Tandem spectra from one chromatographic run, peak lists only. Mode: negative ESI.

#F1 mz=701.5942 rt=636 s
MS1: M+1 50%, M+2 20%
126.905 = 96; 152.001 = 29; 264.989 = 37; 266.985 = 27; 284.995 = 32; 312.291 = 357; 313.296 = 65; 456.268 = 30; 496.281 = 49; 497.291 = 32; 616.292 = 28; 641.574 = 999; 642.576 = 500; 643.574 = 118; 644.571 = 37

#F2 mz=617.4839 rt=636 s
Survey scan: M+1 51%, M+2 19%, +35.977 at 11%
126.906 = 239; 363.185 = 999; 364.186 = 225; 531.375 = 476; 532.375 = 171; 601.453 = 542; 602.456 = 198; 603.451 = 71; 617.484 = 251

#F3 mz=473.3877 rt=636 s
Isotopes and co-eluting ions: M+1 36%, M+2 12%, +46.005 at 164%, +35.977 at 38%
126.905 = 185; 219.087 = 167; 387.276 = 81; 457.355 = 55; 473.386 = 999

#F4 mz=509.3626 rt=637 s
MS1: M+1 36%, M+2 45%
126.906 = 999

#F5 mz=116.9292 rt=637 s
100.926 = 587; 116.929 = 999

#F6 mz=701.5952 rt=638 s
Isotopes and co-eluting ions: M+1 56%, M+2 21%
126.904 = 92; 178.013 = 36; 289.152 = 28; 312.291 = 170; 312.318 = 39; 313.295 = 73; 456.273 = 57; 641.575 = 999; 642.574 = 562; 643.578 = 112

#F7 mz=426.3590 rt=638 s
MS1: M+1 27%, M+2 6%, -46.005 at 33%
350.340 = 547; 365.158 = 876; 365.169 = 999

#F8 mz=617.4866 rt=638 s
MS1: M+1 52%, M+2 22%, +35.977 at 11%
126.906 = 112; 141.019 = 69; 255.233 = 76; 363.186 = 823; 364.189 = 222; 365.180 = 103; 531.374 = 999; 532.373 = 335; 533.381 = 69; 601.456 = 703; 602.430 = 106; 602.457 = 495; 603.458 = 69; 607.862 = 80; 617.483 = 245

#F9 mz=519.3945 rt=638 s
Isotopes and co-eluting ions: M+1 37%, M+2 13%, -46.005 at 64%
126.905 = 84; 473.351 = 77; 473.386 = 999; 474.390 = 356; 475.381 = 96

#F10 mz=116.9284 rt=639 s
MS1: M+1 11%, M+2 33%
100.926 = 153; 116.929 = 999

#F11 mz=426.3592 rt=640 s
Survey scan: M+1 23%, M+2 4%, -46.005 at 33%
336.325 = 687; 365.164 = 999

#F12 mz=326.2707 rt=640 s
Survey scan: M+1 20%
312.192 = 999

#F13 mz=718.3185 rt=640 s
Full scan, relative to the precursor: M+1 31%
126.906 = 149; 243.198 = 70; 244.985 = 68; 312.290 = 999; 313.294 = 198; 314.296 = 84; 328.285 = 103

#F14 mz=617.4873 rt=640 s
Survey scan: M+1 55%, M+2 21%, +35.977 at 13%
126.902 = 162; 363.186 = 936; 364.190 = 260; 365.182 = 140; 531.371 = 620; 531.953 = 127; 532.374 = 326; 533.369 = 109; 601.452 = 999; 602.453 = 511; 603.451 = 236; 608.341 = 119; 617.484 = 374

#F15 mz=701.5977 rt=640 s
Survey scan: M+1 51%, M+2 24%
126.906 = 74; 264.985 = 25; 312.290 = 182; 313.291 = 77; 477.271 = 25; 516.293 = 46; 540.277 = 28; 641.573 = 999; 642.576 = 539; 643.491 = 26; 643.578 = 83

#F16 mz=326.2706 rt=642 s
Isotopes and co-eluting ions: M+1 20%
282.282 = 999

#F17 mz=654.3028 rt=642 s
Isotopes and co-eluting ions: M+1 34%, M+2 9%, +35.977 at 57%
112.986 = 999; 126.905 = 111; 162.983 = 107; 299.268 = 35; 596.371 = 40

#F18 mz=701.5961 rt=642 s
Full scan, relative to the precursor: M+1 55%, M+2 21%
126.904 = 92; 129.091 = 43; 312.286 = 85; 313.295 = 38; 338.231 = 24; 477.270 = 39; 641.573 = 999; 641.607 = 34; 642.574 = 563; 643.578 = 142

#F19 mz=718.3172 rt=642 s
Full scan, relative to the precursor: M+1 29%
126.906 = 249; 312.291 = 999; 313.296 = 269; 487.229 = 135; 670.601 = 105; 681.625 = 138; 716.596 = 110

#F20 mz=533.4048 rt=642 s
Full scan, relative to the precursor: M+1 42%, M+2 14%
126.903 = 21; 219.089 = 14; 387.275 = 12; 457.350 = 10; 473.328 = 15; 473.352 = 19; 473.386 = 999; 474.389 = 269; 475.385 = 85

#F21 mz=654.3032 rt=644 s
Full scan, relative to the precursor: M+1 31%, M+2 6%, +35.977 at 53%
112.986 = 999; 118.994 = 261; 126.905 = 243; 162.983 = 738; 271.229 = 54; 280.988 = 50; 312.292 = 237; 313.293 = 78

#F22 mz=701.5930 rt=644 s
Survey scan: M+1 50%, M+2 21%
312.280 = 70; 312.291 = 109; 313.295 = 64; 437.268 = 28; 516.296 = 31; 540.269 = 55; 641.574 = 999; 642.578 = 426; 643.577 = 181

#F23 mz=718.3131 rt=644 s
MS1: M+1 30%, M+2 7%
126.904 = 114; 308.260 = 55; 312.292 = 999; 313.295 = 279

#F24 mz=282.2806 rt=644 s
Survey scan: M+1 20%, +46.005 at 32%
281.250 = 999; 282.276 = 641

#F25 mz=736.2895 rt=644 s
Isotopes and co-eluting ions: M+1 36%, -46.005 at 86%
126.905 = 133; 266.283 = 91; 282.281 = 999; 283.285 = 244; 326.271 = 387; 327.272 = 106; 506.474 = 36; 677.456 = 39

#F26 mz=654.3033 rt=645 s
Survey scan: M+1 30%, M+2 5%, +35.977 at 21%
112.986 = 139; 116.925 = 26; 118.993 = 697; 126.904 = 120; 135.002 = 24; 162.983 = 999; 163.984 = 27; 312.289 = 407; 312.312 = 24; 313.144 = 18; 313.296 = 61; 534.314 = 28

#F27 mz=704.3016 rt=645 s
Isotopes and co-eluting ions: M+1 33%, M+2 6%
116.931 = 59; 126.906 = 275; 313.290 = 74; 641.573 = 134; 642.577 = 999; 643.576 = 303; 644.568 = 87

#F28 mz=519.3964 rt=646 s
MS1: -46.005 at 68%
126.906 = 100; 387.275 = 45; 459.306 = 65; 459.332 = 49; 473.347 = 34; 473.386 = 999; 474.386 = 181; 475.388 = 66

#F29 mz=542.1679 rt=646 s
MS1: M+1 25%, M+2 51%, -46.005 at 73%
126.905 = 999; 126.923 = 200; 398.339 = 218

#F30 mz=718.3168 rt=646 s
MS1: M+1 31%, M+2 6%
282.279 = 68; 312.290 = 999; 313.297 = 183; 534.283 = 68; 578.262 = 73; 680.596 = 84

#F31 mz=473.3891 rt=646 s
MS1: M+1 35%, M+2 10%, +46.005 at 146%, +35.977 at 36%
219.089 = 121; 387.277 = 115; 457.357 = 73; 473.384 = 999

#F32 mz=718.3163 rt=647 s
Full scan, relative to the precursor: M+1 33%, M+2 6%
126.906 = 104; 312.292 = 999; 313.293 = 220; 314.294 = 69; 496.910 = 58

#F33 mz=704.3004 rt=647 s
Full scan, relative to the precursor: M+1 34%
126.905 = 313; 229.838 = 66; 312.292 = 203; 641.574 = 229; 642.575 = 999; 643.576 = 382; 644.572 = 145; 644.591 = 114

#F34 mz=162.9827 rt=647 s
146.070 = 999

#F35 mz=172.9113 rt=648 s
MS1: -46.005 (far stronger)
136.937 = 672; 154.949 = 999

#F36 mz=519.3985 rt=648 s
387.275 = 62; 459.333 = 88; 473.341 = 45; 473.386 = 999; 474.388 = 308; 475.378 = 71; 475.392 = 82

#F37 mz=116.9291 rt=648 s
100.924 = 520; 116.929 = 999

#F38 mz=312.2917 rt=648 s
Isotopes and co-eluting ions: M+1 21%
265.271 = 999

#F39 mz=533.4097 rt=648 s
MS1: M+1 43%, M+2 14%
126.905 = 175; 196.845 = 30; 219.087 = 13; 473.349 = 21; 473.385 = 999; 474.389 = 336; 475.385 = 116

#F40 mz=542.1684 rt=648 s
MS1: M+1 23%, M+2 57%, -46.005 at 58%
126.905 = 999; 463.277 = 28

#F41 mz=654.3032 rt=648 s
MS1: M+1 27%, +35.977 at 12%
112.986 = 85; 114.850 = 22; 118.993 = 464; 126.904 = 46; 135.005 = 37; 162.983 = 999; 163.986 = 31; 312.291 = 373; 313.296 = 80; 340.998 = 25; 637.315 = 22

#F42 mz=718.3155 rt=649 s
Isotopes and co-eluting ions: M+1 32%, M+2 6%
126.905 = 78; 196.191 = 48; 207.069 = 26; 302.975 = 38; 312.268 = 29; 312.292 = 999; 313.295 = 339; 536.777 = 30; 578.265 = 32; 598.296 = 26; 620.689 = 34; 682.637 = 33; 701.539 = 28

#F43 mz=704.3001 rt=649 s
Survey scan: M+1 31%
126.906 = 330; 150.925 = 62; 312.290 = 253; 313.296 = 105; 641.564 = 150; 641.582 = 126; 642.575 = 999; 643.577 = 466; 644.581 = 149

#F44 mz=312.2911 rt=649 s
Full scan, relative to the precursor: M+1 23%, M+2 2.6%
264.269 = 476; 312.292 = 999

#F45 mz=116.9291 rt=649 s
100.926 = 594; 116.928 = 999

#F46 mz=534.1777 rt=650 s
126.905 = 568; 196.842 = 53; 387.278 = 17; 407.259 = 13; 457.355 = 20; 473.385 = 999; 473.431 = 17; 473.784 = 13; 474.389 = 342; 475.362 = 26; 475.387 = 186; 476.387 = 15

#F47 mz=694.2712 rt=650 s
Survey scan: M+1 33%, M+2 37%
126.904 = 999; 201.043 = 204; 677.447 = 189

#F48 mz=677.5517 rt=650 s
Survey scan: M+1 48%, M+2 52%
126.906 = 999; 293.180 = 153; 612.323 = 173; 617.483 = 278

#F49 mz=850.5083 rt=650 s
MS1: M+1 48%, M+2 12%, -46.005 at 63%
126.905 = 999; 804.496 = 38; 805.494 = 24

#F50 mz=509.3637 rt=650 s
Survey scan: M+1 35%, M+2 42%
434.267 = 999

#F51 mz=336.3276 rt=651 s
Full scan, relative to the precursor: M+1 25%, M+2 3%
336.327 = 999

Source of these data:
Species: Asparagopsis taxiformis
Instrument: Bruker timsTOF
Time: Summer
Sampling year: 2022
Material: gametophyte thalli
This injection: temp: 30; site: Bat galim; sample source: sample
Study: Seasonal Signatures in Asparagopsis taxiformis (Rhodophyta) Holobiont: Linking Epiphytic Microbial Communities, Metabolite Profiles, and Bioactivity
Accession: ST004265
